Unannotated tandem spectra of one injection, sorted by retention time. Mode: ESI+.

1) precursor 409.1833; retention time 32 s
84.0774   1%
87.0454   1%
93.0564   1%
107.0852   2%
125.0885   1%
141.1117   2%
146.0993   1%
148.0625   2%
158.9887   1%
159.0952   1%
183.0809   1%
195.1158   1%
201.1207   1%
206.0263   1%
213.0039   1%
221.0428   1%
226.1053   1%
240.0044   1%
257.1281   1%
266.8609   2%
275.1152   1%
279.9977   1%
316.1291   1%
349.1782   6%
390.1077   1%
407.1894   29%
409.1829   100%

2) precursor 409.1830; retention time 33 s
93.0701   1%
160.0698   1%
199.0248   1%
220.1172   1%
285.9794   1%
305.1255   1%
309.1034   1%
321.6660   1%
341.2517   1%
349.1830   7%
360.0226   2%
383.2662   1%
387.1204   1%
407.1888   26%
409.1840   100%

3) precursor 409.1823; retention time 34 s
99.9902   1%
113.9620   1%
133.0480   1%
148.8930   1%
215.9639   1%
225.2154   2%
233.1676   1%
238.9472   1%
243.9940   1%
249.1210   1%
250.1021   1%
266.0935   1%
282.0942   1%
298.0710   1%
331.1224   1%
339.2221   1%
347.2169   1%
349.1822   3%
391.1237   1%
397.1218   1%
406.9647   1%
407.0051   1%
407.1288   1%
407.1877   26%
409.1822   100%

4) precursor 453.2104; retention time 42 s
263.1797   2%
393.2135   4%
451.2188   37%
453.2104   100%

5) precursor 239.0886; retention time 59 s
88.0754   10%
93.0687   8%
121.0286   21%
133.0848   27%
138.1333   13%
158.0439   18%
160.9135   12%
161.1279   11%
170.9366   9%
175.1213   14%
181.0436   16%
193.9899   7%
201.9171   10%
214.9659   11%
216.0972   16%
232.9207   9%
233.9313   18%
239.0881   100%

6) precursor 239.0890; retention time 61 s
91.0569   8%
119.0881   11%
120.0428   6%
133.0867   25%
135.1024   6%
147.0242   6%
151.0254   5%
165.0762   6%
181.1361   6%
184.9120   8%
190.9233   6%
193.9482   8%
214.9199   5%
217.0097   5%
217.0441   6%
220.1350   8%
227.0951   6%
233.0658   8%
239.0866   100%

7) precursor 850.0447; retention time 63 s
245.9392   9%
246.9209   7%
583.9861   4%
655.9842   6%
675.9810   13%
808.0027   100%
808.9988   13%
850.0461   12%

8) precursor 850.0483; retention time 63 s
212.9130   4%
234.9663   5%
236.9602   5%
243.9433   5%
245.9364   21%
250.9129   5%
258.9601   5%
431.9470   7%
471.9516   4%
563.9617   6%
655.9814   4%
675.9850   13%
808.0002   100%
809.0032   20%
810.0129   5%
850.0410   10%

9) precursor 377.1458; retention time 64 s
134.9895   10%
159.0469   9%
162.0935   4%
170.0691   12%
173.0906   6%
195.0736   10%
198.0716   12%
198.0861   12%
203.0022   7%
207.0467   9%
209.0899   10%
216.0592   7%
220.8795   6%
220.9933   6%
223.0384   5%
226.1224   6%
227.9526   10%
240.1191   8%
243.0882   57%
243.2618   8%
283.0983   7%
286.0420   10%
287.1500   7%
313.1451   6%
331.1321   10%
331.2109   6%
335.0068   7%
354.1984   4%
355.1858   13%
355.7345   4%
356.1543   3%
359.1330   6%
375.2504   13%
377.1422   100%

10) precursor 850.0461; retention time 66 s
243.9425   10%
245.9401   12%
246.9195   8%
451.9549   5%
655.9737   6%
675.9739   15%
693.9793   5%
807.9217   5%
807.9951   100%
809.0050   21%
850.0541   9%

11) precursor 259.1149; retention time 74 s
86.0883   17%
93.0229   16%
130.1218   13%
151.9360   10%
189.8628   12%
192.1822   17%
212.0668   11%
212.1232   5%
215.1022   14%
215.9319   15%
252.9542   35%
259.1137   100%

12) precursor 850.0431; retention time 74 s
245.9397   9%
246.9192   4%
543.9674   5%
563.9657   8%
675.9821   10%
807.9984   100%
808.9997   17%
850.0464   9%

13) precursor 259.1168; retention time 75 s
88.1121   13%
89.0596   12%
128.0678   9%
130.1211   13%
145.1200   10%
154.0664   12%
167.1432   5%
171.0371   9%
200.0675   12%
226.9960   11%
235.0529   11%
235.0855   12%
236.8801   12%
240.1589   8%
241.0542   8%
259.1160   100%

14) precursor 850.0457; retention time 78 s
245.9388   13%
299.9292   7%
431.9414   4%
523.9495   5%
563.9630   7%
675.9731   18%
693.9955   10%
808.0020   100%
809.0060   21%
850.0456   8%

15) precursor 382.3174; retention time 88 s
92.0483   5%
116.9591   5%
119.0872   6%
151.9689   4%
156.1384   66%
157.1404   5%
171.1453   5%
177.0314   4%
182.2322   4%
183.1478   100%
184.1524   15%
200.1231   6%
201.0751   4%
208.0300   4%
223.1070   6%
248.1174   4%
259.1695   6%
263.1594   4%
269.0773   6%
278.1035   4%
286.1458   5%
320.1130   5%
322.0453   4%
357.1962   4%

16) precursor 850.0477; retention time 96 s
245.9323   6%
246.9208   6%
451.9578   6%
675.9780   12%
693.9847   6%
808.0008   100%
808.9980   12%
850.0571   10%

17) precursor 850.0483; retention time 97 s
234.9663   4%
245.9353   7%
431.9454   5%
543.9621   6%
563.9691   5%
675.9841   7%
807.9999   100%
809.0046   14%
850.0457   20%

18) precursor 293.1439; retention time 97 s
89.0589   13%
112.0517   18%
118.0480   14%
119.0017   10%
138.1281   13%
162.0370   13%
189.0686   12%
207.0488   10%
215.0804   13%
216.1788   11%
223.0270   12%
225.0667   12%
227.0459   7%
233.0801   11%
234.0528   14%
235.0654   12%
235.0944   17%
247.0838   11%
249.0355   7%
251.0889   24%
261.8216   12%
266.9102   10%
267.9094   5%
268.9733   6%
269.8849   8%
272.0039   9%
283.8414   14%
293.1407   100%

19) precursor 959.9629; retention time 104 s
221.9564   6%
229.9573   13%
234.0973   14%
234.9225   11%
259.9337   19%
272.9437   8%
352.2628   12%
353.9127   11%
355.8845   11%
364.3426   9%
370.8676   10%
375.9641   13%
427.9120   8%
489.9180   6%
553.1686   7%
584.9161   7%
592.9714   7%
610.6673   11%
685.9402   7%
693.8159   10%
713.9731   7%
736.2614   12%
752.6721   7%
772.0995   6%
777.2359   7%
782.7714   6%
784.6400   10%
790.0014   9%
851.7202   8%
860.2335   8%
923.1826   8%
940.9858   12%
941.4998   8%
953.9029   13%
957.9930   100%
959.9698   22%

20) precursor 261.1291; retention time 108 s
123.1172   14%
139.0542   20%
140.0726   12%
147.0813   10%
149.0576   22%
183.0640   27%
185.1291   20%
215.1088   8%
258.0484   10%
258.8128   12%
259.1074   24%
261.1297   100%

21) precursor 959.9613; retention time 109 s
109.0395   9%
227.9242   17%
229.9281   11%
258.9703   13%
288.0071   7%
339.9099   12%
427.9263   10%
453.9474   13%
469.7218   12%
510.5117   12%
532.2655   5%
541.9931   7%
543.9561   10%
602.9512   12%
630.7009   10%
639.8301   6%
643.1844   8%
657.9667   17%
663.1999   9%
685.9480   7%
695.9415   11%
777.8530   13%
789.9947   16%
814.8087   9%
825.9766   43%
826.3032   12%
826.9598   7%
901.9976   9%
903.2853   12%
949.9963   10%
957.9930   100%

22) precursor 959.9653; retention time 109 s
89.0594   9%
168.9679   13%
183.9558   12%
208.9626   14%
245.9357   14%
246.9245   8%
247.9302   17%
250.9113   12%
315.9179   21%
317.3753   8%
317.6577   12%
317.9311   8%
319.9277   12%
351.9129   10%
365.8745   8%
395.8992   14%
423.2353   8%
430.7720   25%
472.9558   11%
487.7922   12%
492.9338   14%
519.1660   9%
575.6636   12%
580.7068   7%
636.7444   11%
652.9335   17%
690.4462   9%
695.9552   8%
716.1281   9%
788.5273   9%
794.0048   8%
818.0067   13%
883.3590   11%
957.7206   9%
958.0058   100%
959.9670   11%

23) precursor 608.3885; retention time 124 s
89.0574   46%
103.0376   9%
133.0852   100%
135.1056   18%
177.1134   67%
188.9149   8%
202.0151   10%
211.1538   9%
217.9979   11%
231.9313   12%
251.0436   9%
265.1517   18%
266.1631   12%
303.8853   15%
307.1772   9%
309.2012   20%
349.1597   16%
353.2071   10%
371.1203   12%
372.2317   16%
397.0027   10%
415.2707   12%
423.7377   12%
473.2815   10%
505.2830   12%
505.7539   10%
510.8406   9%
512.9066   13%
548.7781   10%
573.4828   9%
588.1724   8%
591.3628   63%
592.3653   32%
593.3605   11%
594.3701   16%
608.3845   96%

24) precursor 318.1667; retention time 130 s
89.0599   4%
102.0667   7%
119.0475   3%
120.0132   3%
132.0771   5%
139.1099   4%
161.9643   4%
171.1409   2%
178.1176   6%
183.0308   4%
183.1073   2%
194.9454   3%
197.0307   4%
201.0532   3%
217.1050   3%
226.8928   2%
229.0954   4%
236.1082   4%
243.1124   4%
248.0472   3%
257.0676   3%
257.1083   3%
274.0071   4%
283.0967   3%
288.9310   2%
290.1208   4%
293.9054   4%
294.0293   2%
296.8498   3%
299.8585   3%
300.1241   3%
305.8992   2%
312.0724   3%
316.0703   3%
316.1564   6%
318.1643   100%

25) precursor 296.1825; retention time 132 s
80.0540   11%
81.0331   15%
89.0585   100%
90.0640   16%
99.0898   10%
102.0688   12%
111.1130   9%
123.0821   7%
124.0828   20%
129.1008   8%
131.0522   12%
133.0880   28%
134.0897   10%
139.0417   12%
146.0956   16%
149.0141   9%
150.9899   9%
153.0963   8%
155.0941   14%
164.1095   20%
168.1014   16%
177.1128   42%
195.0779   14%
197.1240   7%
215.9813   11%
217.8584   10%
233.0717   7%
250.1228   10%
253.8915   16%
255.0404   10%
266.9494   13%
266.9930   8%
268.0459   13%
275.2561   12%
279.2356   11%
294.1666   8%

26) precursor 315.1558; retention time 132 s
90.0655   8%
117.0727   4%
119.0014   5%
120.0786   6%
133.0800   6%
164.0696   5%
166.0896   5%
173.0212   7%
174.0739   7%
181.0372   12%
182.0624   7%
189.0411   7%
194.0017   5%
199.0967   6%
205.0378   6%
209.0102   7%
225.0613   11%
226.1051   5%
227.0236   6%
231.0503   7%
233.0692   10%
239.9225   8%
249.1098   8%
251.0788   5%
252.0743   5%
263.9054   5%
265.1717   8%
269.1758   8%
271.1296   9%
273.8837   4%
277.1037   5%
281.0886   5%
291.8954   8%
313.1399   7%
313.2357   5%
315.1557   100%

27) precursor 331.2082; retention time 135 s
89.0428   8%
89.0584   7%
93.0699   8%
131.0493   9%
144.0741   6%
157.0848   7%
159.9756   8%
166.0873   9%
166.1123   8%
171.0820   8%
174.9532   6%
177.1105   13%
181.0631   8%
183.0831   7%
204.1005   9%
205.0022   7%
208.8838   6%
219.0895   8%
227.2043   6%
228.0528   7%
234.1138   6%
240.0749   14%
241.2454   6%
248.9386   6%
265.1658   7%
269.0708   9%
289.1448   12%
301.0827   10%
302.1119   8%
312.1456   7%
313.1503   8%
313.2709   6%
314.1460   6%
322.0869   10%
329.1407   6%
331.2058   100%

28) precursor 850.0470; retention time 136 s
167.9349   4%
175.9893   5%
232.9189   4%
246.9230   10%
248.9232   5%
315.9393   5%
319.9347   6%
563.9719   10%
675.9771   12%
808.0014   100%
809.0002   14%
850.0455   11%

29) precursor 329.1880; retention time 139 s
87.0452   12%
89.0603   100%
107.0712   14%
118.0325   6%
120.0798   6%
124.0791   10%
133.0863   48%
134.0907   11%
144.0773   42%
153.9683   8%
155.0844   6%
163.1003   11%
164.0693   7%
164.1031   9%
166.0921   17%
175.0997   10%
177.1133   38%
178.1137   6%
180.1035   8%
185.0257   6%
188.1056   6%
195.0935   8%
205.0536   8%
215.1465   7%
221.1401   10%
227.2064   7%
255.1241   8%
256.1301   9%
271.7624   9%
281.9187   14%
283.1741   12%
304.1445   7%
311.1560   9%
312.0790   6%
327.2095   10%
329.1841   6%

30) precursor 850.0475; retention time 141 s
212.9149   4%
243.9358   5%
245.9382   10%
543.9595   4%
563.9692   4%
675.9745   5%
808.0005   100%
809.0059   15%
810.0114   4%
850.0462   10%

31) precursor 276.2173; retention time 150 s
102.0547   22%
105.0728   30%
118.0890   32%
130.0621   13%
164.0901   24%
184.0850   12%
186.1869   8%
187.1369   12%
202.0879   7%
215.0707   12%
221.0108   8%
230.0796   18%
231.0314   9%
232.1199   12%
232.1915   10%
240.0632   11%
247.0885   12%
249.1828   8%
276.2163   100%

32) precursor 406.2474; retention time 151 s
80.0560   20%
85.0640   4%
87.0444   23%
89.0590   100%
102.0678   11%
116.0716   5%
124.0822   21%
131.0723   4%
133.0866   70%
135.0386   4%
142.0894   5%
145.0829   5%
146.0937   16%
155.1025   19%
166.0876   4%
177.1166   6%
184.1128   5%
186.1229   4%
188.1042   5%
194.0479   6%
195.1249   5%
221.1373   12%
244.1734   5%
277.1653   5%
286.1630   4%
307.2040   6%
312.0386   5%
345.1679   4%
347.1900   5%
349.1839   6%
384.1985   4%
403.7083   10%
404.2345   5%

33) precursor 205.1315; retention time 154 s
81.0677   13%
131.0444   5%
159.0766   13%
163.9347   8%
178.1137   9%
182.0474   11%
186.0803   10%
205.1295   100%

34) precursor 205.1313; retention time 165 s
92.0579   12%
127.1147   15%
163.1114   6%
196.1354   8%
205.1336   100%

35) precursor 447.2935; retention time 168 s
80.0549   1%
89.0604   4%
103.0660   1%
111.0439   1%
130.0618   1%
133.0849   2%
139.0718   1%
145.1037   2%
149.0896   1%
166.0869   3%
171.1149   1%
173.0689   1%
177.1087   1%
190.1223   2%
193.0497   1%
206.1084   1%
209.1525   1%
238.1762   2%
259.0862   1%
274.2135   1%
278.1051   1%
291.1475   1%
328.1281   1%
350.2500   1%
360.1559   1%
367.1806   1%
372.1989   1%
374.1237   2%
409.2818   1%
413.2179   1%
426.7587   1%
444.3057   2%
445.1769   2%
445.2785   11%
445.7459   1%
447.2925   100%

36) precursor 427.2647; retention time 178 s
101.0591   4%
105.0709   6%
112.0746   6%
113.0356   4%
113.0826   3%
117.0918   3%
123.0812   5%
132.0841   3%
135.1157   3%
141.0689   3%
143.0842   4%
160.0871   3%
162.1325   3%
163.1279   5%
215.1429   6%
221.0977   3%
231.1255   4%
232.0775   3%
236.1342   3%
239.1769   4%
279.1668   4%
289.0821   4%
303.1162   3%
303.2169   3%
312.0997   3%
335.2251   3%
367.1743   4%
371.2657   3%
376.2792   3%
391.2695   5%
408.2875   19%
409.2935   8%
411.3010   4%
425.1700   9%
425.2125   15%
427.2652   100%

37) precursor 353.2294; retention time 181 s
86.0956   10%
87.0445   8%
105.0346   8%
105.0714   10%
114.0565   9%
120.0901   7%
143.1058   9%
147.1091   8%
157.0830   7%
164.1344   8%
167.0746   7%
173.0493   6%
176.1069   7%
193.1369   6%
195.0311   7%
215.1404   9%
219.1750   7%
221.1474   6%
233.1107   10%
237.1091   8%
238.1606   9%
269.1208   7%
278.0774   17%
290.0980   12%
295.1885   6%
309.2122   8%
334.1400   8%
334.2457   11%
335.2253   8%
337.2332   7%
337.2630   6%
349.1086   9%
351.1432   12%
351.2171   46%
351.2526   15%
353.2328   100%

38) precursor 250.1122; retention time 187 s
107.0364   7%
115.9551   5%
134.0454   12%
135.0311   6%
144.9801   4%
150.0012   13%
158.0549   6%
159.1144   6%
165.0196   22%
167.0279   5%
177.0578   22%
182.0484   98%
194.0482   10%
250.1142   100%

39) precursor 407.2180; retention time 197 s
77.0372   5%
112.0521   5%
113.0948   5%
119.0845   6%
135.1150   5%
145.1038   7%
147.0830   5%
147.1145   7%
155.0683   5%
171.1032   7%
173.1130   6%
211.1429   11%
215.1046   5%
217.1562   5%
226.1074   5%
243.1547   6%
253.2123   6%
259.1022   5%
333.1973   6%
333.2337   6%
345.2911   7%
353.2443   9%
359.1302   6%
360.1428   4%
368.1585   5%
369.2578   6%
387.1319   5%
387.2077   6%
387.2352   5%
387.3033   8%
391.2596   8%
396.1423   5%
402.9164   5%
405.1292   5%
405.2333   7%
407.2207   100%

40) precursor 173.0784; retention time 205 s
125.9571   4%
130.9664   7%
173.0774   100%

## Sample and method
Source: Homo sapiens
MS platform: maXis
Sample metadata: material: feces (swab extract); extract: 90% ethanol
Data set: AMG 500 09202016
